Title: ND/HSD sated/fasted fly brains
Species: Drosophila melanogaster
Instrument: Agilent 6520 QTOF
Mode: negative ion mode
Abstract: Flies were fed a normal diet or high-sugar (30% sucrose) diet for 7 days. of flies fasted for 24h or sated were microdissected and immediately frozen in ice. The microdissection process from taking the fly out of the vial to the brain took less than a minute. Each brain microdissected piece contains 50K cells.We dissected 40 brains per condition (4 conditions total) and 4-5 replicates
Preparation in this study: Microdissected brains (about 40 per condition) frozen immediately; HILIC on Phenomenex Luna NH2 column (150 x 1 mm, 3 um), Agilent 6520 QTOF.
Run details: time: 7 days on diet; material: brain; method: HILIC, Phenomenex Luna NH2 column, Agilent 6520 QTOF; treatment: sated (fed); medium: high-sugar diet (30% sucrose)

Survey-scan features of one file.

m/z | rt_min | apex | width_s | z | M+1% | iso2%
450.831 | 13.65 | 7.3e2 | 26 | - | - | -
222.928 | 13.66 | 1.4e3 | 11 | - | - | -
156.986 | 13.70 | 1.4e3 | 8 | - | - | -
304.931 | 13.70 | 7.6e2 | 9 | - | - | -
350.868 | 13.71 | 1.4e3 | 45 | - | - | -
334.893 | 13.73 | 2.3e3 | 28 | - | - | -
358.942 | 13.73 | 8.5e2 | 13 | - | - | -
314.921 | 13.73 | 7.1e2 | 21 | - | - | -
216.921 | 13.75 | 8.7e2 | 36 | - | - | -
174.953 | 13.76 | 1.4e3 | 34 | - | - | -
336.900 | 13.78 | 8.9e2 | 11 | - | - | -
246.900 | 13.80 | 1.7e3 | 28 | - | - | -
258.987 | 13.80 | 9.8e2 | 9 | - | - | -
1041.042 | 13.83 | 2.1e3 | 12 | 1 | 23 | -
1002.924 | 13.83 | 1.2e3 | 86 | - | - | -
1030.012 | 13.83 | 1.1e3 | 30 | - | - | -
158.952 | 13.83 | 9.9e2 | 52 | - | - | -
233.921 | 13.83 | 7.6e2 | 6 | - | - | -
310.879 | 13.85 | 2.1e3 | 40 | - | - | -
286.903 | 13.85 | 1.6e3 | 9 | - | - | -
292.895 | 13.85 | 1.1e3 | 11 | - | - | -
134.972 | 13.86 | 1.7e3 | 90 | - | - | -
178.059 | 13.86 | 1.4e3 | 33 | - | - | -
301.048 | 13.86 | 9.6e2 | 21 | - | - | -
255.232 | 13.88 | 2.1e3 | 194 | - | - | -
280.970 | 13.88 | 8.0e2 | 18 | - | - | -
220.887 | 13.88 | 7.5e2 | 14 | - | - | -
94.981 | 13.90 | 1.8e3 | 96 | - | - | -
233.924 | 13.90 | 8.4e2 | 8 | - | - | -
174.105 | 13.90 | 8.2e2 | 22 | - | - | -
220.891 | 13.90 | 8.0e2 | 27 | - | - | -
247.041 | 13.91 | 9.0e2 | 7 | - | - | -
238.899 | 13.91 | 9.0e2 | 42 | - | - | -
162.961 | 13.91 | 8.1e2 | 32 | - | - | -
334.898 | 13.93 | 1.5e3 | 11 | - | - | -
238.902 | 13.93 | 1.3e3 | 34 | - | - | -
222.928 | 13.95 | 1.3e3 | 16 | - | - | -
230.921 | 13.95 | 1.2e3 | 67 | - | - | -
234.923 | 13.95 | 1.0e3 | 29 | - | - | -
178.982 | 13.95 | 8.4e2 | 26 | - | - | -
994.008 | 13.95 | 8.4e2 | 17 | 2 | 76 | -
245.040 | 13.95 | 7.4e2 | 9 | - | - | -
344.951 | 13.95 | 7.3e2 | 9 | - | - | -
164.970 | 13.96 | 1.4e3 | 18 | - | - | -
301.051 | 13.98 | 8.9e2 | 26 | - | - | -
336.905 | 14.00 | 1.1e3 | 11 | - | - | -
233.046 | 14.00 | 1.1e3 | 30 | - | - | -
993.003 | 14.01 | 9.9e2 | 12 | 2 | 93 | -
198.910 | 14.01 | 7.3e2 | 13 | - | - | -
244.905 | 14.03 | 1.4e3 | 52 | - | - | -
220.943 | 14.03 | 9.8e2 | 52 | - | - | -
310.884 | 14.05 | 1.8e3 | 18 | - | - | -
286.909 | 14.05 | 1.8e3 | 35 | - | - | -
124.963 | 14.05 | 1.0e3 | 46 | - | - | -
158.948 | 14.05 | 9.7e2 | 10 | - | - | -
216.925 | 14.05 | 8.7e2 | 16 | - | - | -
255.106 | 14.06 | 1.5e3 | 42 | - | - | -
217.002 | 14.06 | 1.1e3 | 52 | - | - | -
164.966 | 14.08 | 1.1e3 | 29 | - | - | -
314.922 | 14.08 | 8.5e2 | 11 | - | - | -
195.084 | 14.10 | 2.6e3 | 79 | - | - | -
989.977 | 14.10 | 2.0e3 | 12 | 2 | 87 | -
292.896 | 14.10 | 1.4e3 | 4 | - | - | -
1000.950 | 14.10 | 1.2e3 | 20 | - | - | -
233.925 | 14.10 | 7.6e2 | 5 | - | - | -
1001.475 | 14.13 | 9.4e2 | 11 | 1 | 54 | -
220.887 | 14.13 | 7.2e2 | 8 | - | - | -
156.986 | 14.15 | 1.4e3 | 60 | - | - | -
98.952 | 14.16 | 1.8e3 | 130 | - | - | -
210.918 | 14.16 | 1.1e3 | 11 | - | - | -
305.023 | 14.16 | 7.5e2 | 13 | - | - | -
174.953 | 14.18 | 2.0e3 | 35 | - | - | -
158.951 | 14.18 | 8.6e2 | 34 | - | - | -
177.984 | 14.18 | 8.6e2 | 26 | - | - | -
270.932 | 14.20 | 1.2e3 | 12 | - | - | -
181.006 | 14.20 | 1.1e3 | 32 | - | - | -
336.899 | 14.20 | 9.8e2 | 15 | - | - | -
246.898 | 14.21 | 1.2e3 | 37 | - | - | -
222.931 | 14.21 | 8.0e2 | 10 | - | - | -
986.968 | 14.23 | 1.1e3 | 15 | - | - | -
966.478 | 14.25 | 1.4e3 | 15 | - | - | -
174.106 | 14.26 | 9.2e2 | 28 | - | - | -
975.960 | 14.28 | 1.6e3 | 16 | 2 | 88 | -
987.982 | 14.28 | 1.1e3 | 18 | 1 | 48 | -
987.464 | 14.30 | 1.1e3 | 13 | - | - | -
984.962 | 14.30 | 7.5e2 | 12 | - | - | -
1000.933 | 14.33 | 1.1e3 | 14 | - | - | -
352.860 | 14.35 | 8.7e2 | 8 | - | - | -
176.928 | 14.38 | 1.7e3 | 125 | - | - | -
216.924 | 14.38 | 8.5e2 | 8 | - | - | -
171.138 | 14.40 | 1.1e3 | 89 | - | - | -
244.906 | 14.41 | 1.3e3 | 28 | - | - | -
233.050 | 14.41 | 1.2e3 | 25 | - | - | -
204.965 | 14.43 | 1.1e3 | 7 | - | - | -
178.058 | 14.43 | 9.3e2 | 19 | - | - | -
220.943 | 14.43 | 7.4e2 | 9 | - | - | -
951.958 | 14.45 | 9.9e2 | 12 | - | - | -
222.924 | 14.45 | 9.9e2 | 21 | - | - | -
220.889 | 14.45 | 8.1e2 | 11 | - | - | -
247.040 | 14.46 | 9.4e2 | 18 | - | - | -
314.920 | 14.48 | 7.0e2 | 5 | - | - | -
950.955 | 14.50 | 1.3e3 | 16 | 2 | 102 | -
288.907 | 14.50 | 7.2e2 | 36 | - | - | -
210.914 | 14.51 | 1.3e3 | 25 | - | - | -
216.921 | 14.51 | 8.7e2 | 35 | - | - | -
338.083 | 14.53 | 1.5e3 | 15 | - | - | -
164.972 | 14.53 | 9.3e2 | 18 | - | - | -
124.964 | 14.53 | 7.7e2 | 27 | - | - | -
193.056 | 14.55 | 7.5e2 | 15 | - | - | -
214.929 | 14.56 | 1.1e3 | 17 | - | - | -
285.100 | 14.58 | 7.7e2 | 40 | - | - | -
180.942 | 14.60 | 9.6e2 | 9 | - | - | -
210.918 | 14.65 | 1.0e3 | 15 | - | - | -
140.938 | 14.65 | 9.2e2 | 23 | - | - | -
352.864 | 14.65 | 7.0e2 | 8 | - | - | -
156.950 | 14.68 | 2.1e3 | 60 | - | - | -
171.138 | 14.68 | 9.7e2 | 8 | - | - | -
174.106 | 14.70 | 8.2e2 | 36 | - | - | -
1000.926 | 14.71 | 1.1e3 | 15 | - | - | -
691.976 | 14.71 | 8.0e2 | 59 | - | - | -
152.935 | 14.71 | 7.7e2 | 8 | - | - | -
227.201 | 14.73 | 8.3e2 | 14 | - | - | -
121.029 | 14.73 | 7.3e2 | 45 | - | - | -
336.902 | 14.75 | 1.2e3 | 26 | - | - | -
283.264 | 14.75 | 1.1e3 | 67 | - | - | -
192.954 | 14.75 | 7.1e2 | 16 | - | - | -
210.915 | 14.76 | 1.4e3 | 11 | - | - | -
294.899 | 14.76 | 1.2e3 | 17 | - | - | -
220.889 | 14.76 | 1.1e3 | 9 | - | - | -
246.895 | 14.83 | 8.1e2 | 5 | - | - | -
192.900 | 14.85 | 1.2e3 | 8 | - | - | -
238.898 | 14.85 | 7.9e2 | 24 | - | - | -
217.002 | 14.88 | 9.6e2 | 25 | - | - | -
336.899 | 14.91 | 1.0e3 | 15 | - | - | -
352.863 | 14.91 | 8.0e2 | 8 | - | - | -
234.926 | 14.93 | 1.3e3 | 21 | - | - | -
212.911 | 14.98 | 7.6e2 | 32 | - | - | -
292.894 | 15.03 | 1.9e3 | 57 | - | - | -
258.922 | 15.03 | 1.4e3 | 54 | - | - | -
234.922 | 15.03 | 1.3e3 | 44 | - | - | -
152.936 | 15.03 | 8.9e2 | 19 | - | - | -
235.180 | 15.03 | 8.1e2 | 129 | - | - | -
270.880 | 15.05 | 8.9e2 | 20 | - | - | -
174.954 | 15.06 | 2.3e3 | 27 | - | - | -
150.937 | 15.06 | 7.5e2 | 50 | - | - | -
192.953 | 15.08 | 8.2e2 | 10 | - | - | -
216.924 | 15.08 | 7.3e2 | 25 | - | - | -
294.893 | 15.10 | 7.8e2 | 9 | - | - | -
270.935 | 15.11 | 7.8e2 | 8 | - | - | -
214.929 | 15.13 | 1.4e3 | 9 | - | - | -
254.899 | 15.15 | 9.9e2 | 16 | - | - | -
233.043 | 15.15 | 8.0e2 | 11 | - | - | -
352.860 | 15.21 | 7.9e2 | 13 | - | - | -
220.889 | 15.23 | 1.2e3 | 19 | - | - | -
115.076 | 15.23 | 7.5e2 | 61 | - | - | -
171.140 | 15.23 | 7.1e2 | 11 | - | - | -
94.981 | 15.25 | 1.2e3 | 51 | - | - | -
195.084 | 15.26 | 1.2e3 | 17 | - | - | -
208.933 | 15.31 | 1.3e3 | 47 | - | - | -
217.003 | 15.31 | 1.0e3 | 36 | - | - | -
288.907 | 15.33 | 1.1e3 | 12 | - | - | -
227.200 | 15.33 | 8.0e2 | 7 | - | - | -
192.952 | 15.35 | 8.2e2 | 22 | - | - | -
247.044 | 15.35 | 7.0e2 | 12 | - | - | -
154.060 | 15.36 | 9.4e2 | 23 | - | - | -
137.036 | 15.38 | 1.0e3 | 14 | - | - | -
292.892 | 15.40 | 2.3e3 | 32 | - | - | -
234.920 | 15.40 | 1.3e3 | 12 | - | - | -
270.878 | 15.40 | 1.0e3 | 21 | - | - | -
310.894 | 15.41 | 1.4e3 | 30 | - | - | -
336.896 | 15.41 | 1.2e3 | 45 | - | - | -
326.849 | 15.41 | 7.2e2 | 32 | - | - | -
283.262 | 15.45 | 8.8e2 | 31 | - | - | -
210.916 | 15.46 | 2.1e3 | 49 | - | - | -
286.909 | 15.46 | 1.6e3 | 13 | - | - | -
270.883 | 15.46 | 1.3e3 | 24 | - | - | -
150.939 | 15.46 | 9.2e2 | 24 | - | - | -
294.891 | 15.46 | 7.5e2 | 26 | - | - | -
192.902 | 15.48 | 1.4e3 | 30 | - | - | -
156.988 | 15.50 | 9.8e2 | 20 | - | - | -
121.029 | 15.50 | 8.8e2 | 10 | - | - | -
288.909 | 15.53 | 8.7e2 | 16 | - | - | -
286.911 | 15.55 | 2.1e3 | 84 | - | - | -
310.897 | 15.55 | 1.4e3 | 6 | - | - | -
156.985 | 15.55 | 9.3e2 | 10 | - | - | -
247.043 | 15.55 | 7.1e2 | 10 | - | - | -
88.041 | 15.65 | 2.1e3 | 13 | - | - | -
259.976 | 15.65 | 7.9e2 | 9 | - | - | -
248.869 | 15.65 | 7.1e2 | 23 | - | - | -
143.107 | 15.66 | 1.1e3 | 36 | - | - | -
346.989 | 15.66 | 1.1e3 | 8 | - | - | -
114.019 | 15.68 | 1.6e3 | 12 | - | - | -
325.009 | 15.68 | 1.4e3 | 12 | - | - | -
309.032 | 15.68 | 1.1e3 | 10 | - | - | -
346.985 | 15.68 | 1.0e3 | 7 | - | - | -
343.952 | 15.68 | 9.5e2 | 10 | - | - | -
287.954 | 15.68 | 9.4e2 | 17 | - | - | -
209.978 | 15.70 | 2.4e3 | 12 | - | - | -
155.010 | 15.70 | 1.4e3 | 9 | - | - | -
291.924 | 15.70 | 9.8e2 | 13 | - | - | -
71.015 | 15.70 | 9.7e2 | 15 | - | - | -
383.973 | 15.70 | 9.6e2 | 9 | - | - | -
225.951 | 15.70 | 9.3e2 | 11 | - | - | -
362.962 | 15.70 | 9.1e2 | 11 | - | - | -
208.933 | 15.71 | 8.6e2 | 45 | - | - | -
275.950 | 15.73 | 1.5e3 | 12 | - | - | -
194.004 | 15.73 | 1.2e3 | 14 | - | - | -
171.138 | 15.73 | 8.5e2 | 14 | - | - | -
1030.014 | 15.75 | 9.3e2 | 45 | - | - | -
691.977 | 15.75 | 8.2e2 | 19 | - | - | -
227.945 | 15.75 | 7.1e2 | 11 | - | - | -
270.882 | 15.78 | 7.6e2 | 8 | - | - | -
174.957 | 15.80 | 1.6e3 | 23 | - | - | -
301.065 | 15.85 | 2.7e3 | 13 | 1 | 17 | -
305.940 | 15.85 | 1.2e3 | 14 | - | - | -
339.024 | 15.86 | 1.1e3 | 13 | - | - | -
150.937 | 15.86 | 1.0e3 | 6 | - | - | -
102.057 | 15.86 | 8.4e2 | 10 | - | - | -
239.966 | 15.86 | 8.2e2 | 8 | - | - | -
578.008 | 15.88 | 2.4e3 | 12 | 1 | 20 | -
315.084 | 15.88 | 1.9e3 | 12 | - | - | -
331.055 | 15.88 | 1.9e3 | 11 | - | - | -
223.993 | 15.88 | 1.7e3 | 14 | - | - | -
289.965 | 15.88 | 1.4e3 | 13 | - | - | -
301.970 | 15.88 | 8.3e2 | 20 | - | - | -
315.080 | 15.90 | 2.1e3 | 12 | - | - | -
208.017 | 15.90 | 9.3e2 | 5 | - | - | -
301.973 | 15.90 | 7.7e2 | 10 | - | - | -
156.988 | 15.90 | 7.2e2 | 18 | - | - | -
337.062 | 15.90 | 7.0e2 | 8 | - | - | -
562.034 | 15.91 | 1.8e3 | 12 | - | - | -
353.035 | 15.91 | 1.2e3 | 10 | - | - | -
317.944 | 15.91 | 8.8e2 | 16 | - | - | -
397.985 | 15.91 | 8.7e2 | 18 | - | - | -
289.968 | 15.95 | 9.0e2 | 8 | - | - | -
236.863 | 16.00 | 1.1e3 | 14 | - | - | -
210.915 | 16.03 | 2.1e3 | 32 | - | - | -
154.059 | 16.03 | 7.0e2 | 11 | - | - | -
691.968 | 16.06 | 7.1e2 | 7 | - | - | -
336.897 | 16.08 | 9.6e2 | 26 | - | - | -
188.933 | 16.08 | 8.3e2 | 12 | - | - | -
283.263 | 16.08 | 7.0e2 | 14 | - | - | -
207.067 | 16.10 | 2.2e3 | 8 | - | - | -
260.878 | 16.10 | 9.6e2 | 10 | - | - | -
227.201 | 16.10 | 7.4e2 | 23 | - | - | -
156.945 | 16.11 | 1.1e3 | 31 | - | - | -
691.979 | 16.13 | 8.5e2 | 9 | - | - | -
1030.026 | 16.13 | 7.4e2 | 10 | - | - | -
150.942 | 16.20 | 7.3e2 | 16 | - | - | -
254.880 | 16.25 | 1.1e3 | 9 | - | - | -
156.947 | 16.26 | 1.4e3 | 8 | - | - | -
192.955 | 16.28 | 7.8e2 | 17 | - | - | -
210.916 | 16.30 | 2.2e3 | 11 | - | - | -
171.138 | 16.30 | 7.3e2 | 13 | - | - | -
691.971 | 16.31 | 9.0e2 | 9 | - | - | -
254.959 | 16.31 | 8.9e2 | 17 | - | - | -
134.935 | 16.33 | 7.2e2 | 24 | - | - | -
230.859 | 16.35 | 8.2e2 | 10 | - | - | -
269.067 | 16.50 | 1.3e3 | 21 | - | - | -
171.139 | 16.51 | 7.5e2 | 6 | - | - | -
114.926 | 16.53 | 2.3e3 | 43 | - | - | -
143.105 | 16.53 | 8.1e2 | 14 | - | - | -
230.862 | 16.53 | 7.5e2 | 6 | - | - | -
188.903 | 16.55 | 1.8e3 | 57 | - | - | -
156.945 | 16.55 | 1.7e3 | 38 | - | - | -
140.937 | 16.55 | 1.3e3 | 44 | - | - | -
156.986 | 16.55 | 1.0e3 | 24 | - | - | -
176.045 | 16.55 | 9.2e2 | 23 | - | - | -
274.883 | 16.55 | 7.4e2 | 9 | - | - | -
1030.011 | 16.55 | 7.1e2 | 25 | - | - | -
194.940 | 16.56 | 1.5e3 | 36 | - | - | -
207.069 | 16.58 | 2.3e3 | 88 | - | - | -
288.908 | 16.60 | 8.4e2 | 30 | - | - | -
192.953 | 16.60 | 8.4e2 | 7 | - | - | -
190.899 | 16.60 | 8.1e2 | 34 | - | - | -
396.859 | 16.60 | 7.7e2 | 19 | - | - | -
192.903 | 16.61 | 2.0e3 | 72 | - | - | -
248.870 | 16.61 | 1.5e3 | 31 | - | - | -
248.973 | 16.61 | 1.4e3 | 26 | - | - | -
212.910 | 16.61 | 1.2e3 | 18 | - | - | -
152.932 | 16.63 | 9.2e2 | 41 | - | - | -
276.857 | 16.63 | 8.5e2 | 24 | - | - | -
274.879 | 16.63 | 7.7e2 | 32 | - | - | -
336.897 | 16.65 | 1.8e3 | 55 | - | - | -
270.878 | 16.65 | 1.4e3 | 34 | - | - | -
150.940 | 16.65 | 1.2e3 | 27 | - | - | -
234.922 | 16.66 | 1.6e3 | 53 | - | - | -
192.951 | 16.66 | 8.3e2 | 9 | - | - | -
194.938 | 16.68 | 1.6e3 | 21 | - | - | -
134.969 | 16.68 | 7.8e2 | 14 | - | - | -
283.264 | 16.68 | 7.7e2 | 48 | - | - | -
236.861 | 16.70 | 2.4e3 | 18 | - | - | -
230.859 | 16.70 | 7.9e2 | 32 | - | - | -
248.871 | 16.73 | 9.4e2 | 37 | - | - | -
249.020 | 16.78 | 8.6e2 | 12 | - | - | -
171.138 | 16.78 | 7.9e2 | 20 | - | - | -
293.082 | 16.80 | 1.4e3 | 12 | - | - | -
98.953 | 16.80 | 8.8e2 | 27 | - | - | -
196.912 | 16.80 | 7.7e2 | 10 | - | - | -
283.266 | 16.83 | 7.2e2 | 6 | - | - | -
396.865 | 16.85 | 8.3e2 | 17 | - | - | -
270.881 | 16.86 | 1.3e3 | 15 | - | - | -
255.235 | 16.86 | 1.1e3 | 11 | - | - | -
96.970 | 16.86 | 8.0e2 | 11 | - | - | -
217.083 | 16.90 | 9.6e2 | 11 | - | - | -
168.043 | 16.90 | 8.2e2 | 12 | - | - | -
150.938 | 16.91 | 8.4e2 | 19 | - | - | -
352.855 | 16.93 | 8.7e2 | 43 | - | - | -
288.910 | 17.00 | 1.1e3 | 37 | - | - | -
210.916 | 17.01 | 1.7e3 | 22 | - | - | -
312.060 | 17.03 | 1.2e3 | 11 | - | - | -
236.863 | 17.03 | 9.6e2 | 25 | - | - | -
445.054 | 17.05 | 1.7e3 | 14 | - | - | -
296.086 | 17.05 | 1.0e3 | 12 | - | - | -
255.232 | 17.06 | 1.3e3 | 28 | - | - | -
214.911 | 17.13 | 8.4e2 | 10 | - | - | -
234.923 | 17.16 | 1.6e3 | 11 | - | - | -
691.976 | 17.18 | 1.0e3 | 9 | - | - | -
983.996 | 17.18 | 8.2e2 | 48 | - | - | -
336.896 | 17.20 | 1.8e3 | 13 | - | - | -
194.935 | 17.20 | 8.7e2 | 8 | - | - | -
204.913 | 17.21 | 9.9e2 | 56 | - | - | -
173.101 | 17.23 | 8.9e2 | 12 | - | - | -
140.012 | 17.30 | 1.1e3 | 12 | - | - | -
274.883 | 17.31 | 7.4e2 | 17 | - | - | -
255.234 | 17.40 | 1.0e3 | 19 | - | - | -
156.943 | 17.45 | 1.0e3 | 8 | - | - | -
350.047 | 17.50 | 1.1e3 | 11 | - | - | -
204.914 | 17.53 | 8.9e2 | 16 | - | - | -
274.879 | 17.55 | 9.5e2 | 14 | - | - | -
196.906 | 17.56 | 9.5e2 | 13 | - | - | -
188.903 | 17.65 | 8.8e2 | 19 | - | - | -
248.870 | 17.65 | 7.4e2 | 41 | - | - | -
364.888 | 17.68 | 1.6e3 | 20 | - | - | -
194.939 | 17.68 | 1.4e3 | 55 | - | - | -
196.908 | 17.68 | 9.8e2 | 5 | - | - | -
283.264 | 17.68 | 7.6e2 | 12 | - | - | -
255.231 | 17.70 | 9.9e2 | 12 | - | - | -
335.901 | 17.71 | 7.7e2 | 20 | - | - | -
171.006 | 17.73 | 2.2e3 | 11 | - | - | -
173.099 | 17.73 | 8.6e2 | 6 | - | - | -
176.929 | 17.73 | 8.4e2 | 19 | - | - | -
295.992 | 17.75 | 9.2e2 | 14 | - | - | -
366.887 | 17.76 | 1.2e3 | 18 | - | - | -
253.019 | 17.76 | 7.8e2 | 27 | - | - | -
247.050 | 17.76 | 7.5e2 | 17 | - | - | -
176.044 | 17.80 | 8.4e2 | 55 | - | - | -
192.903 | 17.88 | 1.3e3 | 37 | - | - | -
270.883 | 17.90 | 1.5e3 | 41 | - | - | -
257.925 | 17.90 | 7.4e2 | 16 | - | - | -
132.936 | 17.91 | 2.3e3 | 80 | - | - | -
239.021 | 17.91 | 8.4e2 | 11 | - | - | -
198.956 | 17.96 | 7.5e2 | 9 | - | - | -
325.019 | 17.98 | 7.3e2 | 36 | - | - | -
210.919 | 18.00 | 2.5e3 | 26 | - | - | -
346.877 | 18.01 | 7.5e2 | 24 | - | - | -
289.909 | 18.03 | 9.2e2 | 8 | - | - | -
173.104 | 18.06 | 1.3e3 | 10 | - | - | -
233.042 | 18.10 | 1.1e3 | 10 | - | - | -
171.138 | 18.10 | 7.9e2 | 55 | - | - | -
289.907 | 18.11 | 7.8e2 | 11 | - | - | -
176.929 | 18.11 | 7.2e2 | 8 | - | - | -
248.971 | 18.13 | 1.7e3 | 24 | - | - | -
165.020 | 18.13 | 8.1e2 | 32 | - | - | -
152.933 | 18.13 | 7.7e2 | 7 | - | - | -
156.946 | 18.15 | 2.2e3 | 78 | - | - | -
137.936 | 18.15 | 8.1e2 | 24 | - | - | -
214.914 | 18.16 | 2.2e3 | 37 | - | - | -
220.888 | 18.18 | 7.7e2 | 14 | - | - | -
353.858 | 18.18 | 7.3e2 | 39 | - | - | -
270.883 | 18.20 | 1.4e3 | 24 | - | - | -
141.017 | 18.20 | 1.0e3 | 90 | - | - | -
354.855 | 18.23 | 8.8e2 | 46 | - | - | -
192.902 | 18.25 | 1.3e3 | 33 | - | - | -
98.951 | 18.26 | 9.9e2 | 14 | - | - | -
346.879 | 18.26 | 8.5e2 | 30 | - | - | -
176.982 | 18.26 | 8.5e2 | 40 | - | - | -
444.862 | 18.26 | 8.3e2 | 42 | - | - | -
442.867 | 18.28 | 1.6e3 | 40 | - | - | -
173.106 | 18.28 | 1.2e3 | 9 | - | - | -
122.968 | 18.30 | 1.2e3 | 35 | - | - | -
440.876 | 18.30 | 7.2e2 | 12 | - | - | -
257.924 | 18.31 | 1.0e3 | 18 | - | - | -
290.905 | 18.35 | 1.0e3 | 12 | - | - | -
1000.924 | 18.36 | 1.0e3 | 40 | - | - | -
259.924 | 18.36 | 7.8e2 | 21 | - | - | -
366.886 | 18.40 | 2.4e3 | 39 | - | - | -
272.088 | 18.40 | 1.4e3 | 19 | - | - | -
372.866 | 18.40 | 1.0e3 | 41 | - | - | -
176.981 | 18.41 | 8.8e2 | 17 | - | - | -
304.060 | 18.41 | 8.7e2 | 22 | - | - | -
268.899 | 18.41 | 8.6e2 | 8 | - | - | -
321.087 | 18.45 | 2.1e3 | 26 | - | - | -
328.060 | 18.46 | 1.3e3 | 8 | - | - | -
430.834 | 18.46 | 1.3e3 | 50 | - | - | -
294.889 | 18.48 | 2.0e3 | 56 | - | - | -
371.869 | 18.48 | 1.1e3 | 44 | - | - | -
293.891 | 18.50 | 2.4e3 | 56 | - | - | -
207.069 | 18.51 | 2.6e3 | 65 | - | - | -
352.858 | 18.51 | 2.6e3 | 61 | - | - | -
